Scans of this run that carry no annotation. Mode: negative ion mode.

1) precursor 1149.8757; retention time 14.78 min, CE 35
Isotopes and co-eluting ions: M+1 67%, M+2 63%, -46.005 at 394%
107.1008(0.063)
122.9758(0.063)
153.9809(0.086)
159.8811(0.083)
176.8932(0.086)
189.2308(0.079)
197.8033(0.080)
216.7932(0.099)
1013.8201(1.000)

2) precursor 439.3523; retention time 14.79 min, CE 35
154.0441(0.221)
166.9232(1.000)
174.9551(0.554)
234.9110(0.428)
401.4884(0.219)

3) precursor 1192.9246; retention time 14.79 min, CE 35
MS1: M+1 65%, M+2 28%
121.1273(0.093)
249.8316(0.114)
266.0037(0.136)
333.8244(0.123)
445.1323(0.120)
1013.8263(0.158)
1014.8235(0.912)
1056.8706(1.000)
1097.3358(0.144)
1132.1805(0.137)

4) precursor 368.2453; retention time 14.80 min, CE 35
96.9153(0.439)
104.8581(0.521)
111.1199(0.434)
249.3091(0.402)
296.0976(0.997)
324.0922(1.000)

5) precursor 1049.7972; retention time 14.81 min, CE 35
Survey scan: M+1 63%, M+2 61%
148.1254(0.620)
177.8448(0.664)
194.1376(0.584)
203.2259(0.689)
272.2654(0.630)
295.7109(1.000)
334.7987(0.675)
354.9005(0.790)

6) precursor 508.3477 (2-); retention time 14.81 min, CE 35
173.4015(0.220)
173.4110(0.210)
174.9551(0.468)
304.9125(1.000)
372.9006(0.061)
409.6848(0.054)
436.4269(0.044)
569.7336(0.043)
844.0620(0.051)
946.4331(0.062)

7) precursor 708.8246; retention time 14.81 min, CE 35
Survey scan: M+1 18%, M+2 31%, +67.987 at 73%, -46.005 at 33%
85.0048(0.320)
99.8586(0.293)
125.9452(0.299)
164.9275(1.000)
174.9562(0.814)
222.8653(0.298)
232.9161(0.466)
318.2749(0.344)
368.8898(0.724)
396.4648(0.284)

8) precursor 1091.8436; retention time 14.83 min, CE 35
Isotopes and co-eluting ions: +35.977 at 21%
283.7708(0.828)
317.9072(0.861)
338.8049(0.826)
456.8764(0.813)
523.4505(0.797)
574.9227(0.762)
586.3391(0.846)
632.4952(0.887)
859.2344(0.737)
872.7583(1.000)

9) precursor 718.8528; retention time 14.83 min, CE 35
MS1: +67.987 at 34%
174.9564(1.000)
240.0515(0.275)
242.9435(0.434)
265.0975(0.311)
280.9334(0.271)
378.9181(0.433)
385.1980(0.279)
417.4822(0.241)
606.4975(0.244)
672.3642(0.339)

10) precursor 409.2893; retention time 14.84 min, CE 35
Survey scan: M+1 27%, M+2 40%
65.9778(0.836)
87.9291(1.000)
252.9740(0.945)
275.7240(0.869)
329.0718(0.924)

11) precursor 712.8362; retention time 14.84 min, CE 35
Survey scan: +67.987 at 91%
128.9292(0.182)
146.9614(0.182)
174.9562(0.524)
279.0521(0.185)
304.9144(1.000)
326.6718(0.206)
353.6780(0.182)
372.9020(0.365)
440.8887(0.275)
507.9912(0.175)

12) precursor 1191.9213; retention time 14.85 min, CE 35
296.1663(0.096)
348.8096(0.122)
537.2473(0.097)
763.9233(0.115)
997.7943(0.217)
1013.8195(0.995)
1036.5969(0.119)
1055.8671(1.000)
1151.5535(0.133)

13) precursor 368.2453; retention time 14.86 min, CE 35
68.9702(0.256)
70.0617(0.270)
122.0151(0.258)
179.1109(0.321)
224.0765(0.305)
263.2740(0.301)
283.8004(0.277)
293.6956(0.301)
296.0974(0.527)
324.0920(1.000)

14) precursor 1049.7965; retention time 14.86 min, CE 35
167.1887(0.757)
289.1433(0.844)
291.7299(0.754)
363.1491(0.769)
528.5142(0.867)
618.3719(1.000)
907.8863(0.990)
910.3187(0.918)
951.2734(0.978)
1032.6067(0.927)

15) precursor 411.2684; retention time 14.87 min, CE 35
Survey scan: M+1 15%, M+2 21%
67.0081(0.392)
78.9183(1.000)
79.9764(0.456)
137.0215(0.392)
271.3013(0.415)
354.1985(0.423)

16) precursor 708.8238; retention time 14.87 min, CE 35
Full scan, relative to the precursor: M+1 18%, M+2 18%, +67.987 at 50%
100.8512(0.254)
164.9275(1.000)
174.9563(0.863)
199.0969(0.304)
232.9145(0.612)
300.9026(0.417)
355.8509(0.308)
368.8902(0.648)
517.7997(0.277)

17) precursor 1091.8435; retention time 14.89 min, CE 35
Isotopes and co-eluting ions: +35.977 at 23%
200.0899(0.907)
212.7967(1.000)
291.1524(0.815)
350.6522(0.769)
387.9861(0.882)
454.0594(0.885)
455.0591(0.878)
483.9235(0.853)
587.3370(0.919)
688.9263(0.948)

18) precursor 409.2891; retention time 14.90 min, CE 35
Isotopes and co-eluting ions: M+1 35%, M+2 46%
72.0888(0.875)
169.8360(0.857)
279.8913(1.000)
299.2358(0.924)

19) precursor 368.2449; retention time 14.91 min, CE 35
90.9380(0.418)
98.9625(0.393)
99.8929(0.401)
264.1961(0.465)
265.9785(0.485)
296.0968(1.000)
324.0917(0.918)

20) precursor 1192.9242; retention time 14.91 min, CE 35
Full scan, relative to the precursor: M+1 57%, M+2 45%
199.9588(0.122)
246.9830(0.114)
276.0181(0.103)
377.7774(0.134)
447.8068(0.107)
567.9401(0.113)
873.9847(0.125)
998.7865(0.155)
1014.8226(1.000)
1056.8674(0.883)

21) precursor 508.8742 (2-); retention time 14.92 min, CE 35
170.5741(0.041)
173.4090(0.314)
174.9551(0.428)
256.9367(0.048)
278.5695(0.045)
298.8623(0.051)
304.9124(1.000)
372.8991(0.095)
433.8977(0.047)
607.3413(0.052)

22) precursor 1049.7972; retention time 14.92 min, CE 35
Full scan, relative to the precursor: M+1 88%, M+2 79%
105.0555(0.439)
117.8536(0.474)
135.9353(0.646)
159.1037(0.588)
366.8672(0.769)
415.0762(1.000)
549.5375(0.838)
658.8051(0.780)

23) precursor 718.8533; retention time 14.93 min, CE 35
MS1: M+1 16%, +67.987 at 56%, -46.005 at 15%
174.9566(1.000)
188.8428(0.172)
207.9816(0.212)
242.9434(0.275)
310.9309(0.407)
319.7773(0.194)
378.9182(0.306)
657.3986(0.197)
662.2966(0.176)
672.3640(0.224)

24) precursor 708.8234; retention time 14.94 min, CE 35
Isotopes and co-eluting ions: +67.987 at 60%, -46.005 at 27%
155.0366(0.425)
164.9273(1.000)
174.9558(0.785)
198.9599(0.427)
242.9440(0.745)
245.9588(0.400)
281.7488(0.404)
300.3259(0.430)
300.9021(0.451)
368.8900(0.440)

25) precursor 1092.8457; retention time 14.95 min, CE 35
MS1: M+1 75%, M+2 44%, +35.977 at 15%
172.9965(0.659)
180.8713(0.699)
181.0069(0.644)
187.2218(0.686)
517.0026(1.000)
606.4978(0.794)
734.0880(0.786)
748.9442(0.924)
897.9235(0.771)
943.7660(0.933)

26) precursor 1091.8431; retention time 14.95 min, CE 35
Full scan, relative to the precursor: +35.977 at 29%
138.8676(0.764)
291.3562(1.000)
455.9550(0.934)
511.0049(0.893)
513.7255(0.850)
531.4691(0.833)
616.8346(0.851)
621.2094(0.821)
695.6932(0.856)
963.6776(0.950)

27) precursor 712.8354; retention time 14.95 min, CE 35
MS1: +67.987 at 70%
174.9490(0.198)
174.9566(0.721)
178.1771(0.209)
181.1868(0.206)
201.1588(0.206)
223.1802(0.196)
223.9324(0.208)
304.9144(1.000)
372.9019(0.233)
466.5105(0.229)

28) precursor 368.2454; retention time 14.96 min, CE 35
167.0093(0.449)
202.8141(0.396)
224.0764(0.625)
296.0971(0.633)
324.0909(1.000)

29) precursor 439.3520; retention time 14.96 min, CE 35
142.9833(0.265)
147.9487(0.292)
166.9232(1.000)
174.9550(0.566)
181.2259(0.296)
234.9105(0.501)
273.2474(0.285)
359.7989(0.313)
383.1856(0.277)
420.4698(0.300)

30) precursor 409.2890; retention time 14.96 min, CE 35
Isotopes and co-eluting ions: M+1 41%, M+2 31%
79.9119(0.896)
105.8902(0.799)
108.9308(0.891)
125.8797(0.809)
133.9157(0.882)
154.8436(0.878)
302.2864(0.872)
310.9471(0.964)
372.0351(0.939)
388.4681(1.000)

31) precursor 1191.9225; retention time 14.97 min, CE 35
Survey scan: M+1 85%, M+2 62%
148.8930(0.105)
181.8141(0.110)
205.7626(0.114)
254.2548(0.113)
283.7531(0.126)
998.7933(0.201)
1013.8166(0.159)
1014.8221(1.000)
1056.8694(0.966)
1155.6848(0.153)

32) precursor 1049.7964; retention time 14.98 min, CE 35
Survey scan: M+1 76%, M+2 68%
111.9616(0.536)
132.8754(0.622)
159.1642(0.703)
192.7979(0.767)
232.7409(0.907)
494.4951(0.904)
716.4537(1.000)
773.7028(0.976)
964.0532(0.988)
966.2386(0.977)

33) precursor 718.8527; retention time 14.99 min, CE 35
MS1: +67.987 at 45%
85.8740(0.190)
174.9564(1.000)
242.9442(0.569)
310.9298(0.353)
378.9193(0.261)
590.6246(0.193)

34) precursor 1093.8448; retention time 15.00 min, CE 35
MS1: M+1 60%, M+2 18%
125.1439(0.606)
139.8247(0.534)
182.8328(0.642)
200.9882(0.735)
391.8190(0.843)
573.1635(0.762)
624.7510(0.827)
746.2488(1.000)

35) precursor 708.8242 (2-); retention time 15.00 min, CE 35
164.9262(0.133)
173.4030(1.000)
173.4122(0.320)
174.9550(0.251)
232.9136(0.139)
304.4509(0.132)
306.0735(0.113)
368.8873(0.239)
427.3702(0.118)
833.4632(0.121)

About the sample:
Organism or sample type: Homo sapiens
Instrument: Obitrap ID-X Tribrid
Study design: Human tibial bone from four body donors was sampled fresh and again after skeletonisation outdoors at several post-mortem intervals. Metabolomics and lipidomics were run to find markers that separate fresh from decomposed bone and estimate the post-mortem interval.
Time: 2-10 days (fresh, pre-placement)
Clinical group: deceased body donor
Material: tibial bone
Method: HILIC, negative ESI, metabolomics
Decomposition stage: Fresh
Dataset: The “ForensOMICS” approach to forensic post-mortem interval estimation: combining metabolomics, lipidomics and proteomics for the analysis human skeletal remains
